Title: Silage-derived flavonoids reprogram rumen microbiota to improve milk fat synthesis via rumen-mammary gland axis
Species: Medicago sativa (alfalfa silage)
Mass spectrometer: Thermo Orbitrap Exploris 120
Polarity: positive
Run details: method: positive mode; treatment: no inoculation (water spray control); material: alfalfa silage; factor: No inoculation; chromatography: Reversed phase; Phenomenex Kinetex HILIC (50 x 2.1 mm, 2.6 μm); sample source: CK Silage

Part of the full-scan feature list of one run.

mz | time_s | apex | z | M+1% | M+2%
249.112 | 182 | 3.3e6 | 1 | 17 | -
387.144 | 182 | 3.0e6 | 1 | 23 | -
269.136 | 182 | 2.7e6 | - | - | -
390.214 | 182 | 2.5e6 | - | - | -
431.250 | 182 | 2.4e6 | 1 | 26 | -
163.148 | 182 | 2.2e6 | - | - | -
431.169 | 182 | 1.9e6 | - | - | -
354.264 | 182 | 1.8e6 | - | - | -
143.106 | 182 | 1.8e6 | - | - | -
328.121 | 182 | 1.4e6 | - | - | -
296.148 | 182 | 1.3e6 | - | - | -
643.239 | 182 | 1.3e6 | - | - | -
211.096 | 182 | 1.3e6 | - | - | -
808.265 | 182 | 1.2e6 | 1 | 39 | -
525.160 | 182 | 8.9e6 | 1 | 26 | 13
547.142 | 182 | 5.4e6 | 1 | 27 | -
393.204 | 182 | 5.1e6 | 2 | 50 | -
889.203 | 182 | 3.9e6 | 1 | 46 | -
216.196 | 182 | 2.7e6 | - | - | -
813.221 | 182 | 2.1e6 | 1 | 45 | -
316.212 | 182 | 2.0e6 | - | - | -
682.282 | 182 | 1.4e6 | - | - | -
785.401 | 182 | 1.0e7 | 1 | 46 | 14
149.096 | 182 | 1.8e6 | - | - | -
1035.224 | 182 | 1.3e6 | - | - | -
346.187 | 183 | 7.6e6 | 1 | 17 | -
285.131 | 183 | 2.3e6 | - | - | -
453.321 | 183 | 1.6e6 | 1 | 31 | -
505.191 | 183 | 1.2e6 | - | - | -
179.106 | 183 | 7.3e6 | 1 | 12 | -
187.133 | 183 | 3.7e6 | - | - | -
209.115 | 183 | 3.5e6 | - | - | -
443.131 | 183 | 2.5e6 | 1 | 27 | -
695.292 | 183 | 2.4e6 | 1 | 41 | -
278.196 | 183 | 1.6e6 | - | - | -
322.132 | 183 | 1.6e6 | - | - | -
499.123 | 183 | 1.6e6 | - | - | -
189.127 | 183 | 7.5e6 | 1 | 14 | -
219.174 | 183 | 6.5e6 | 1 | 17 | -
237.185 | 183 | 5.7e6 | 1 | 17 | -
277.118 | 183 | 5.6e6 | 1 | 18 | -
283.151 | 183 | 5.5e6 | 1 | 13 | -
247.130 | 183 | 4.9e6 | - | - | -
613.228 | 183 | 3.7e6 | 1 | 37 | -
394.210 | 183 | 1.9e6 | - | - | -
299.100 | 183 | 1.8e6 | - | - | -
264.159 | 183 | 1.5e6 | - | - | -
193.158 | 183 | 1.5e6 | - | - | -
457.148 | 183 | 1.4e6 | - | - | -
227.164 | 184 | 6.0e6 | 1 | 15 | -
460.273 | 184 | 5.2e6 | 1 | 25 | -
375.155 | 184 | 2.7e6 | - | - | -
343.129 | 184 | 2.5e6 | - | - | -
285.167 | 184 | 2.4e6 | - | - | -
347.124 | 184 | 2.0e6 | - | - | -
363.191 | 184 | 2.0e6 | - | - | -
373.222 | 184 | 1.8e6 | - | - | -
527.246 | 184 | 1.8e6 | - | - | -
350.290 | 184 | 1.7e6 | - | - | -
526.218 | 184 | 1.7e6 | - | - | -
718.252 | 184 | 1.6e6 | 1 | 47 | -
775.294 | 184 | 1.5e6 | 1 | 34 | -
339.178 | 184 | 5.2e6 | 1 | 16 | -
281.174 | 184 | 2.4e6 | - | - | -
311.183 | 184 | 2.4e6 | - | - | -
163.112 | 184 | 1.8e6 | - | - | -
279.170 | 184 | 1.7e6 | - | - | -
239.125 | 184 | 1.4e6 | - | - | -
350.182 | 184 | 1.4e6 | - | - | -
248.126 | 184 | 1.3e6 | - | - | -
226.144 | 184 | 1.3e6 | - | - | -
295.163 | 184 | 1.2e6 | - | - | -
466.222 | 184 | 1.2e6 | - | - | -
179.070 | 185 | 4.5e6 | - | - | -
263.164 | 185 | 2.3e6 | - | - | -
227.127 | 185 | 1.9e6 | - | - | -
203.104 | 185 | 1.7e6 | - | - | -
444.260 | 185 | 1.3e6 | 1 | 35 | -
397.164 | 185 | 8.4e6 | 1 | 25 | -
483.092 | 185 | 3.0e6 | 1 | 27 | -
415.175 | 185 | 2.9e6 | 1 | 28 | -
107.085 | 185 | 2.8e6 | - | - | -
655.237 | 185 | 1.9e6 | 1 | 36 | -
290.196 | 185 | 1.9e6 | - | - | -
375.144 | 185 | 5.9e6 | 1 | 20 | -
579.221 | 185 | 5.7e6 | 1 | 30 | -
397.126 | 185 | 5.0e6 | 1 | 21 | -
355.223 | 185 | 3.1e6 | - | - | -
411.163 | 185 | 2.6e6 | - | - | -
574.265 | 185 | 2.5e6 | 1 | 37 | -
458.396 | 185 | 2.5e6 | 1 | 31 | -
137.096 | 185 | 2.0e6 | - | - | -
688.242 | 185 | 1.9e6 | 1 | 45 | -
371.170 | 185 | 1.7e6 | - | - | -
389.181 | 185 | 1.5e6 | - | - | -
406.207 | 186 | 2.3e6 | - | - | -
537.213 | 186 | 2.2e6 | 1 | 33 | -
665.281 | 186 | 1.8e6 | 1 | 44 | -
577.205 | 186 | 1.6e6 | 1 | 43 | -
365.182 | 186 | 2.7e6 | - | - | -
278.161 | 186 | 1.7e6 | - | - | -
281.136 | 186 | 1.2e6 | - | - | -
427.137 | 187 | 5.9e6 | 1 | 22 | -
225.148 | 187 | 5.7e6 | 1 | 17 | -
323.128 | 187 | 4.2e6 | 1 | 19 | -
241.105 | 187 | 2.9e6 | - | - | -
379.150 | 187 | 1.6e6 | - | - | -
419.290 | 187 | 1.6e6 | - | - | -
269.175 | 187 | 1.4e6 | - | - | -
151.075 | 187 | 1.3e6 | - | - | -
336.203 | 187 | 4.9e6 | 1 | 14 | -
859.193 | 187 | 4.7e6 | 1 | 42 | 13
359.149 | 187 | 4.0e6 | 1 | 23 | -
405.154 | 187 | 3.4e6 | 1 | 21 | -
211.169 | 187 | 2.7e6 | - | - | -
283.115 | 187 | 2.1e6 | - | - | -
336.181 | 187 | 1.8e6 | - | - | -
399.142 | 187 | 1.7e6 | - | - | -
440.207 | 187 | 1.6e6 | 1 | 32 | -
583.218 | 187 | 1.6e6 | 1 | 40 | -
272.186 | 187 | 1.3e6 | - | - | -
464.231 | 187 | 7.9e6 | 1 | 23 | -
267.120 | 187 | 5.1e6 | 1 | 13 | -
289.155 | 187 | 3.1e6 | 1 | 25 | -
343.210 | 187 | 2.4e6 | - | - | -
390.285 | 187 | 2.3e6 | - | - | -
285.206 | 187 | 1.6e6 | - | - | -
303.217 | 187 | 1.5e6 | - | - | -
346.187 | 188 | 7.5e6 | 1 | 17 | -
241.142 | 188 | 5.9e6 | 1 | 14 | -
319.129 | 188 | 4.3e6 | 1 | 19 | -
345.170 | 188 | 3.5e6 | 1 | 22 | -
412.267 | 188 | 3.1e6 | 1 | 22 | -
294.137 | 188 | 2.9e6 | - | - | -
263.126 | 188 | 1.4e6 | - | - | -
316.119 | 188 | 1.4e6 | - | - | -
189.091 | 188 | 1.4e6 | - | - | -
185.114 | 188 | 1.3e6 | - | - | -
515.213 | 188 | 8.5e6 | 1 | 24 | -
537.194 | 188 | 7.3e6 | 1 | 26 | -
219.138 | 188 | 6.4e6 | 1 | 14 | -
237.148 | 188 | 4.6e6 | 1 | 17 | -
464.207 | 188 | 3.5e6 | 1 | 23 | -
223.060 | 188 | 3.1e6 | - | - | -
401.194 | 188 | 2.4e6 | 1 | 23 | -
363.238 | 188 | 1.9e6 | - | - | -
457.328 | 188 | 1.5e6 | - | - | -
805.305 | 188 | 1.4e6 | 1 | 50 | -
553.169 | 188 | 1.4e6 | - | - | -
366.202 | 189 | 2.0e6 | - | - | -
311.127 | 189 | 5.5e6 | 1 | 19 | -
401.159 | 189 | 3.2e6 | 1 | 21 | -
164.107 | 189 | 2.7e6 | - | - | -
453.082 | 189 | 1.2e6 | - | - | -
213.148 | 189 | 5.0e6 | 1 | 12 | -
177.127 | 189 | 3.8e6 | 1 | 13 | -
269.115 | 189 | 2.0e6 | - | - | -
270.113 | 189 | 1.4e6 | - | - | -
383.147 | 190 | 3.7e6 | 1 | 19 | -
146.060 | 190 | 2.7e6 | - | - | -
424.219 | 190 | 2.0e6 | - | - | -
327.144 | 190 | 1.9e6 | - | - | -
669.203 | 190 | 1.8e6 | - | - | -
637.177 | 190 | 1.5e6 | 1 | 34 | -
324.253 | 190 | 1.3e6 | - | - | -
549.212 | 190 | 5.3e6 | 1 | 33 | -
829.182 | 190 | 5.2e6 | 1 | 43 | 14
369.133 | 190 | 5.0e6 | 1 | 24 | -
339.123 | 190 | 2.6e6 | 1 | 19 | -
419.171 | 190 | 2.4e6 | 1 | 26 | -
271.129 | 190 | 1.7e6 | - | - | -
111.020 | 190 | 1.6e6 | - | - | -
249.112 | 190 | 1.5e6 | - | - | -
377.290 | 190 | 1.4e6 | - | - | -
567.223 | 191 | 5.9e6 | 1 | 33 | 14
350.196 | 191 | 2.3e6 | - | - | -
278.233 | 191 | 2.1e6 | - | - | -
287.055 | 191 | 1.9e6 | - | - | -
602.260 | 191 | 1.7e6 | 1 | 37 | -
803.289 | 191 | 1.3e6 | 1 | 45 | -
389.160 | 191 | 8.2e6 | 1 | 23 | -
609.231 | 191 | 5.4e6 | 1 | 33 | 9
449.108 | 191 | 4.2e6 | 1 | 24 | -
249.146 | 191 | 3.9e6 | - | - | -
424.255 | 191 | 2.1e6 | - | - | -
361.163 | 191 | 1.6e6 | - | - | -
301.071 | 191 | 1.3e6 | - | - | -
217.122 | 191 | 6.7e6 | 1 | 14 | -
271.154 | 191 | 5.0e6 | 1 | 15 | -
331.092 | 191 | 4.1e6 | 1 | 19 | -
632.261 | 191 | 3.1e6 | 1 | 31 | -
135.117 | 191 | 1.6e6 | - | - | -
345.145 | 191 | 1.5e6 | - | - | -
286.165 | 191 | 1.4e6 | - | - | -
235.133 | 192 | 7.6e6 | 1 | 15 | -
306.191 | 192 | 6.4e6 | - | - | -
427.158 | 192 | 1.9e6 | - | - | -
345.133 | 192 | 1.8e6 | - | - | -
332.207 | 192 | 1.3e6 | - | - | -
799.172 | 192 | 5.0e6 | 1 | 41 | 13
399.272 | 192 | 3.4e6 | - | - | -
577.205 | 192 | 1.9e6 | 1 | 31 | -
219.174 | 192 | 1.9e6 | - | - | -
401.288 | 192 | 1.5e6 | - | - | -
464.301 | 192 | 1.5e6 | - | - | -
378.249 | 192 | 1.5e6 | - | - | -
352.121 | 192 | 1.4e6 | - | - | -
446.221 | 192 | 1.3e6 | - | - | -
537.213 | 192 | 2.0e6 | 1 | 36 | -
355.223 | 192 | 1.8e6 | - | - | -
535.197 | 192 | 1.7e6 | 1 | 35 | -
545.127 | 193 | 7.2e6 | 1 | 25 | -
540.172 | 193 | 4.7e6 | 1 | 21 | -
322.201 | 193 | 3.5e6 | 1 | 18 | -
637.226 | 193 | 2.6e6 | 1 | 40 | -
466.208 | 193 | 2.3e6 | 1 | 33 | -
369.118 | 193 | 1.9e6 | - | - | -
835.314 | 193 | 1.8e6 | 1 | 47 | -
471.163 | 193 | 1.6e6 | - | - | -
102.034 | 193 | 1.5e6 | - | - | -
431.189 | 193 | 1.4e6 | - | - | -
351.108 | 193 | 1.3e6 | - | - | -
493.255 | 193 | 1.3e6 | - | - | -
623.161 | 193 | 1.3e6 | - | - | -
453.344 | 193 | 1.3e6 | 2 | 59 | -
320.160 | 193 | 1.2e6 | - | - | -
561.101 | 193 | 1.2e6 | - | - | -
255.120 | 193 | 5.6e6 | - | - | -
85.076 | 193 | 4.9e6 | - | - | -
665.280 | 193 | 2.0e6 | 1 | 37 | -
387.236 | 193 | 2.0e6 | - | - | -
218.139 | 193 | 1.7e6 | - | - | -
400.270 | 193 | 1.7e6 | - | - | -
373.128 | 193 | 1.5e6 | - | - | -
681.277 | 193 | 1.4e6 | 1 | 39 | -
364.212 | 193 | 1.3e6 | - | - | -
232.227 | 193 | 1.3e6 | - | - | -
282.149 | 194 | 2.7e6 | - | - | -
365.253 | 194 | 2.5e6 | - | - | -
299.183 | 194 | 2.5e6 | - | - | -
266.107 | 194 | 2.2e6 | - | - | -
408.224 | 194 | 2.1e6 | - | - | -
178.083 | 194 | 1.9e6 | - | - | -
275.185 | 194 | 1.4e6 | - | - | -
362.219 | 194 | 1.4e6 | - | - | -
348.203 | 194 | 3.5e6 | - | - | -
297.167 | 194 | 3.3e6 | - | - | -
245.138 | 194 | 3.2e6 | - | - | -
366.214 | 194 | 2.7e6 | - | - | -
217.990 | 194 | 1.5e6 | - | - | -
396.224 | 194 | 1.4e6 | - | - | -
454.317 | 195 | 6.7e6 | 1 | 28 | -
417.155 | 195 | 5.9e6 | 1 | 22 | -
348.184 | 195 | 4.1e6 | 1 | 16 | -
414.285 | 195 | 3.2e6 | 1 | 24 | -
426.285 | 195 | 3.1e6 | 1 | 26 | -
323.138 | 195 | 2.9e6 | 1 | 22 | -
343.118 | 195 | 2.9e6 | 1 | 20 | -
259.016 | 195 | 2.4e6 | - | - | -
373.165 | 195 | 2.4e6 | 1 | 24 | -
303.232 | 195 | 2.3e6 | - | - | -
325.107 | 195 | 1.6e6 | - | - | -
232.136 | 195 | 7.2e6 | - | - | -
615.133 | 195 | 6.7e6 | 1 | 31 | -
833.299 | 195 | 5.9e6 | 1 | 50 | -
233.121 | 195 | 5.4e6 | - | - | -
462.286 | 195 | 5.3e6 | 1 | 29 | -
271.060 | 195 | 4.2e6 | 1 | 15 | -
351.203 | 195 | 3.5e6 | 1 | 18 | -
397.257 | 195 | 3.2e6 | - | - | -
272.129 | 195 | 2.1e6 | - | - | -
565.207 | 195 | 1.8e6 | 1 | 42 | -
643.239 | 195 | 1.5e6 | 1 | 34 | -
583.218 | 195 | 3.6e6 | 1 | 40 | -
594.367 | 195 | 1.8e6 | 1 | 31 | -
411.191 | 195 | 1.5e6 | 1 | 32 | -
376.248 | 195 | 1.3e6 | - | - | -
371.149 | 196 | 4.3e6 | 1 | 26 | -
605.200 | 196 | 3.9e6 | 1 | 33 | -
310.165 | 196 | 3.1e6 | - | - | -
281.136 | 196 | 1.7e6 | - | - | -
623.189 | 196 | 1.5e6 | - | - | -
179.070 | 196 | 1.8e6 | - | - | -
355.117 | 196 | 1.4e6 | - | - | -
341.194 | 196 | 3.5e6 | 1 | 16 | -
265.105 | 196 | 1.9e6 | - | - | -
265.180 | 196 | 1.9e6 | - | - | -
536.264 | 196 | 1.6e6 | - | - | -
561.122 | 196 | 1.3e6 | - | - | -
440.301 | 197 | 2.1e6 | - | - | -
237.110 | 197 | 1.5e6 | - | - | -
469.148 | 197 | 1.4e6 | - | - | -
252.122 | 197 | 1.3e6 | - | - | -
663.266 | 197 | 8.8e6 | 1 | 39 | -
383.204 | 197 | 7.5e6 | 1 | 18 | -
354.191 | 197 | 7.3e6 | 1 | 20 | -
380.229 | 197 | 3.6e6 | 1 | 19 | -
992.415 | 197 | 2.5e6 | 1 | 58 | 25
769.161 | 197 | 2.2e6 | 1 | 35 | -
519.202 | 197 | 1.9e6 | 1 | 40 | -
446.276 | 197 | 1.8e6 | - | - | -
283.190 | 197 | 1.8e6 | - | - | -
319.129 | 197 | 1.5e6 | - | - | -
291.120 | 197 | 1.4e6 | - | - | -
85.076 | 198 | 6.0e6 | - | - | -
376.173 | 198 | 3.1e6 | - | - | -
161.132 | 198 | 2.6e6 | - | - | -
395.241 | 198 | 1.8e6 | - | - | -
613.228 | 198 | 1.6e6 | - | - | -
359.196 | 198 | 1.6e6 | - | - | -
533.359 | 198 | 1.5e6 | 1 | 36 | -
317.102 | 198 | 1.4e6 | - | - | -
269.136 | 198 | 5.4e6 | 1 | 14 | 64
229.143 | 198 | 2.6e6 | - | - | -
344.208 | 198 | 1.7e6 | - | - | -
137.096 | 198 | 1.7e6 | - | - | -
220.131 | 198 | 1.5e6 | - | - | -
198.149 | 198 | 1.4e6 | - | - | -
236.126 | 198 | 1.3e6 | - | - | -
95.085 | 198 | 1.3e6 | - | - | -
227.128 | 198 | 8.7e6 | 1 | 13 | -
283.094 | 198 | 5.8e6 | 1 | 12 | -
392.192 | 198 | 3.7e6 | 1 | 18 | -
313.162 | 198 | 3.4e6 | - | - | -
355.154 | 198 | 3.3e6 | 1 | 24 | 16
245.138 | 198 | 3.2e6 | - | - | -
413.121 | 198 | 1.7e6 | - | - | -
593.187 | 198 | 1.6e6 | 1 | 39 | -
328.248 | 198 | 1.5e6 | - | - | -
325.143 | 198 | 1.3e6 | - | - | -
397.147 | 199 | 7.9e6 | 1 | 18 | -
301.118 | 199 | 5.4e6 | 1 | 19 | -
285.167 | 199 | 4.4e6 | - | - | -
209.117 | 199 | 3.3e6 | - | - | -
303.050 | 199 | 3.0e6 | - | - | -
191.107 | 199 | 2.5e6 | - | - | -
262.165 | 199 | 2.4e6 | - | - | -
333.144 | 199 | 2.3e6 | - | - | -
456.332 | 199 | 2.1e6 | - | - | -
355.128 | 199 | 1.9e6 | - | - | -
207.138 | 199 | 6.2e6 | 1 | 14 | -
397.163 | 199 | 3.5e6 | 1 | 25 | -
428.301 | 199 | 3.1e6 | 1 | 27 | -
309.168 | 199 | 1.4e6 | - | - | -
829.182 | 200 | 2.2e6 | 1 | 45 | -
541.190 | 200 | 1.4e6 | - | - | -
342.227 | 200 | 1.3e6 | - | - | -
287.103 | 200 | 1.8e6 | - | - | -
647.270 | 200 | 1.5e6 | 1 | 42 | -
362.254 | 200 | 8.7e6 | 1 | 17 | -
293.172 | 200 | 3.2e6 | - | - | -
509.144 | 200 | 3.0e6 | 1 | 31 | -
630.281 | 200 | 2.5e6 | 1 | 38 | -
239.164 | 200 | 2.1e6 | - | - | -
450.227 | 200 | 1.7e6 | - | - | -
330.264 | 200 | 1.4e6 | - | - | -
555.205 | 201 | 2.1e6 | - | - | -
581.202 | 201 | 1.8e6 | - | - | -
550.249 | 201 | 1.6e6 | 1 | 33 | -
448.306 | 201 | 8.7e6 | 1 | 27 | -
383.183 | 201 | 7.8e6 | 1 | 19 | 8
446.291 | 201 | 5.9e6 | 1 | 27 | -
1105.542 | 201 | 3.0e6 | 1 | 61 | 31
221.153 | 201 | 2.6e6 | - | - | -
265.104 | 201 | 2.2e6 | - | - | -
265.142 | 201 | 1.8e6 | - | - | -
247.133 | 202 | 8.3e6 | 1 | 16 | -
287.125 | 202 | 6.4e6 | 1 | 16 | -
251.125 | 202 | 5.3e6 | 1 | 10 | -
251.164 | 202 | 4.5e6 | 1 | 16 | -
233.153 | 202 | 2.6e6 | 1 | 17 | -
622.253 | 202 | 2.2e6 | 1 | 34 | -
471.347 | 202 | 1.9e6 | 1 | 30 | -
229.122 | 202 | 1.9e6 | - | - | -
385.128 | 202 | 1.7e6 | 1 | 25 | -
488.304 | 202 | 1.5e6 | - | - | -
480.353 | 202 | 1.4e6 | - | - | -
476.250 | 202 | 1.3e6 | 1 | 42 | -
337.068 | 202 | 1.2e6 | - | - | -
303.099 | 202 | 1.2e6 | - | - | -
412.269 | 202 | 4.2e6 | 1 | 23 | -
305.247 | 202 | 3.4e6 | 1 | 24 | -
293.151 | 202 | 2.6e6 | - | - | -
253.178 | 202 | 2.4e6 | - | - | -
201.164 | 202 | 2.2e6 | - | - | -
213.185 | 202 | 1.8e6 | - | - | -
325.163 | 202 | 1.6e6 | - | - | -
167.143 | 202 | 1.5e6 | - | - | -
340.248 | 202 | 1.4e6 | - | - | -
215.070 | 202 | 1.3e6 | - | - | -
291.157 | 202 | 1.2e6 | - | - | -
959.483 | 202 | 6.5e6 | 1 | 58 | 21
149.132 | 202 | 3.9e6 | - | - | -
272.222 | 202 | 2.6e6 | - | - | -
388.269 | 202 | 1.5e6 | - | - | -
257.081 | 202 | 1.4e6 | - | - | -
364.198 | 203 | 2.9e6 | - | - | -
332.279 | 203 | 2.6e6 | 1 | 18 | -
981.466 | 203 | 1.8e6 | 1 | 58 | -
1121.574 | 203 | 1.5e6 | 1 | 50 | -
